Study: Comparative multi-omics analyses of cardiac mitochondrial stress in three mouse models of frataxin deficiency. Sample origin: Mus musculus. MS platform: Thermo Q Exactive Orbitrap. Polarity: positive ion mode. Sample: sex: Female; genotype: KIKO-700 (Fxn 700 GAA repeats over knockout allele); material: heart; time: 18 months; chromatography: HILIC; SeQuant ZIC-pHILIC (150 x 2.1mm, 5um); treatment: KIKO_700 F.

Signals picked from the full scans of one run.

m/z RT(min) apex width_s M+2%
544.406 1.91 7.4e4 11 -
470.333 1.91 5.6e4 14 -
514.359 1.91 5.3e4 7 -
621.417 1.91 5.3e4 6 -
838.559 1.91 5.0e4 11 -
378.322 1.91 4.5e4 12 -
400.306 1.91 4.5e4 9 -
563.377 1.93 2.1e5 12 -
521.309 1.93 1.8e5 10 -
398.242 1.93 1.6e5 14 -
390.212 1.93 1.4e5 12 -
528.411 1.93 8.1e4 15 -
336.311 1.93 7.5e4 13 -
146.980 1.93 7.3e4 18 -
351.002 1.93 6.7e4 10 -
579.351 1.93 6.6e4 7 -
480.157 1.93 6.4e4 12 -
414.215 1.93 6.4e4 13 -
572.326 1.93 6.4e4 11 -
334.202 1.93 5.8e4 16 -
376.342 1.93 4.2e4 9 -
214.091 1.93 3.6e4 36 -
448.296 1.95 3.2e5 15 -
463.267 1.95 2.3e5 13 -
301.216 1.95 2.2e5 10 -
483.353 1.95 1.8e5 11 -
366.285 1.95 1.8e5 17 -
567.371 1.95 1.7e5 7 -
404.220 1.95 1.4e5 12 -
589.352 1.95 1.4e5 11 -
557.012 1.95 1.3e5 15 -
284.189 1.95 1.2e5 9 -
442.370 1.95 9.7e4 12 -
445.247 1.95 9.4e4 10 -
308.280 1.95 7.9e4 17 -
601.038 1.95 5.9e4 7 -
390.322 1.95 5.2e4 12 -
291.253 1.95 4.5e4 10 -
396.295 1.95 4.2e4 7 -
135.080 1.95 4.0e4 6 -
311.126 1.97 3.0e5 17 -
486.364 1.97 1.4e5 10 -
513.320 1.97 1.2e5 16 -
195.138 1.97 7.0e4 15 -
498.645 1.97 6.2e4 20 -
352.153 1.99 2.9e5 17 -
695.425 1.99 2.4e5 15 -
542.337 1.99 1.7e5 12 -
527.661 1.99 1.5e5 19 -
291.216 1.99 1.2e5 11 -
599.264 1.99 1.2e5 13 -
586.363 1.99 1.1e5 11 -
571.687 1.99 1.1e5 7 -
487.801 1.99 9.6e4 16 -
826.499 1.99 8.7e4 20 -
171.138 1.99 8.3e4 13 -
594.308 1.99 7.4e4 12 -
710.453 1.99 6.7e4 12 -
509.814 1.99 6.0e4 11 -
760.462 2.01 3.6e5 14 -
306.264 2.01 3.3e5 14 -
782.474 2.01 2.4e5 14 -
308.243 2.01 2.3e5 12 -
470.369 2.01 1.9e5 15 -
445.233 2.01 1.7e5 13 -
804.488 2.01 1.4e5 11 -
428.322 2.01 1.4e5 12 -
695.927 2.01 9.5e4 15 -
310.222 2.01 8.3e4 11 -
294.227 2.01 8.2e4 17 -
280.248 2.01 7.5e4 9 -
327.100 2.01 7.3e4 13 -
387.235 2.01 7.3e4 11 -
472.348 2.01 5.4e4 11 -
522.312 2.01 4.5e4 10 -
294.264 2.01 4.2e4 7 -
445.790 2.01 3.6e4 11 -
288.253 2.03 1.9e5 12 -
288.290 2.03 1.6e5 20 -
512.986 2.03 1.3e5 15 -
328.158 2.03 1.2e5 11 -
666.428 2.03 1.1e5 14 -
458.332 2.03 1.1e5 11 -
423.275 2.03 9.6e4 16 -
230.175 2.03 5.9e4 15 -
258.206 2.03 5.0e4 11 -
483.635 2.03 4.2e4 5 -
516.374 2.03 4.1e4 7 -
72.265 2.03 4.0e4 9 -
487.299 2.05 1.9e5 15 -
622.401 2.05 1.6e5 14 -
509.312 2.05 1.0e5 16 -
498.310 2.05 8.2e4 20 -
293.196 2.05 7.7e4 11 -
466.175 2.05 7.0e4 12 -
467.301 2.05 6.5e4 16 -
543.005 2.05 6.0e4 16 -
312.130 2.05 4.9e4 15 -
307.211 2.05 4.7e4 10 -
412.327 2.07 2.6e5 14 -
740.464 2.07 1.7e5 18 -
437.194 2.07 1.6e5 22 -
405.225 2.07 1.6e5 12 -
401.262 2.07 1.5e5 17 -
868.512 2.07 1.4e5 14 -
249.133 2.07 1.3e5 9 -
266.160 2.07 1.2e5 9 -
384.270 2.07 9.1e4 14 -
329.193 2.07 8.3e4 9 -
219.187 2.07 7.9e4 12 -
278.160 2.07 7.7e4 7 -
445.289 2.07 7.4e4 11 -
261.133 2.07 5.4e4 10 -
444.317 2.07 5.0e4 7 -
313.199 2.07 3.6e4 11 -
534.349 2.09 3.6e5 14 -
228.196 2.09 2.3e5 12 -
233.175 2.09 1.6e5 15 -
379.249 2.09 1.6e5 16 -
266.196 2.09 1.3e5 10 -
416.249 2.09 1.1e5 10 -
370.280 2.09 8.3e4 14 -
347.183 2.09 8.0e4 9 -
240.181 2.09 7.6e4 13 -
330.173 2.09 7.0e4 11 -
214.180 2.09 6.5e4 13 -
414.306 2.09 6.5e4 11 -
405.246 2.09 5.9e4 13 -
377.233 2.11 3.3e5 16 -
465.286 2.11 2.6e5 17 -
578.375 2.11 2.3e5 12 -
249.170 2.11 2.3e5 10 -
428.374 2.11 2.1e5 20 -
400.291 2.11 2.1e5 11 -
824.485 2.11 1.9e5 18 -
239.089 2.11 1.8e5 9 -
173.081 2.11 1.2e5 10 -
629.887 2.11 9.3e4 15 -
784.490 2.11 7.6e4 14 -
356.264 2.11 7.2e4 9 -
224.186 2.11 5.6e4 5 -
696.438 2.13 3.4e5 14 -
402.270 2.13 2.8e5 14 -
234.134 2.13 2.4e5 11 -
383.266 2.13 1.8e5 20 -
328.197 2.13 1.8e5 10 -
372.223 2.13 1.6e5 10 -
117.091 2.13 1.1e5 23 -
207.159 2.13 1.0e5 9 -
386.275 2.13 1.0e5 10 -
235.154 2.13 7.3e4 11 -
423.777 2.13 6.2e4 14 -
163.112 2.13 6.1e4 10 -
468.317 2.13 5.9e4 10 -
290.196 2.13 5.8e4 9 -
295.211 2.13 5.3e4 6 -
355.220 2.13 4.7e4 19 -
654.418 2.13 4.6e4 8 -
252.181 2.13 4.4e4 8 -
76.933 2.13 3.8e4 9 -
175.133 2.16 1.2e5 13 -
357.236 2.16 6.9e4 14 -
244.191 2.16 4.0e4 8 -
161.071 2.16 3.7e4 182 -
284.170 2.18 1.7e5 9 -
202.144 2.18 7.0e4 10 -
267.144 2.18 6.8e4 5 -
338.200 2.18 6.2e4 10 -
548.364 2.18 5.5e4 13 -
312.238 2.18 4.9e4 13 -
282.191 2.18 4.0e4 8 -
115.050 2.18 3.9e4 182 -
208.170 2.18 3.5e4 8 -
191.128 2.20 2.0e5 9 -
546.353 2.20 1.8e5 20 -
342.249 2.20 1.8e5 11 -
653.415 2.20 1.8e5 15 -
208.154 2.20 1.3e5 9 -
426.358 2.20 7.9e4 16 -
697.361 2.20 7.2e4 13 -
176.092 2.20 7.1e4 13 -
289.141 2.20 5.9e4 8 -
281.196 2.20 5.8e4 5 -
563.848 2.20 5.5e4 16 -
403.273 2.20 5.2e4 11 -
72.041 2.20 5.2e4 11 -
741.388 2.20 4.4e4 14 -
312.202 2.20 4.3e4 6 -
325.222 2.22 2.5e5 11 -
474.292 2.22 2.3e5 20 -
609.310 2.22 1.5e5 10 -
568.340 2.22 1.5e5 19 -
223.118 2.22 1.2e5 8 -
240.144 2.22 1.1e5 9 -
335.218 2.22 9.1e4 11 -
632.385 2.22 6.8e4 11 -
288.181 2.22 5.3e4 14 -
299.162 2.22 4.9e4 6 -
162.076 2.22 3.3e4 8 -
194.154 2.22 3.1e4 10 -
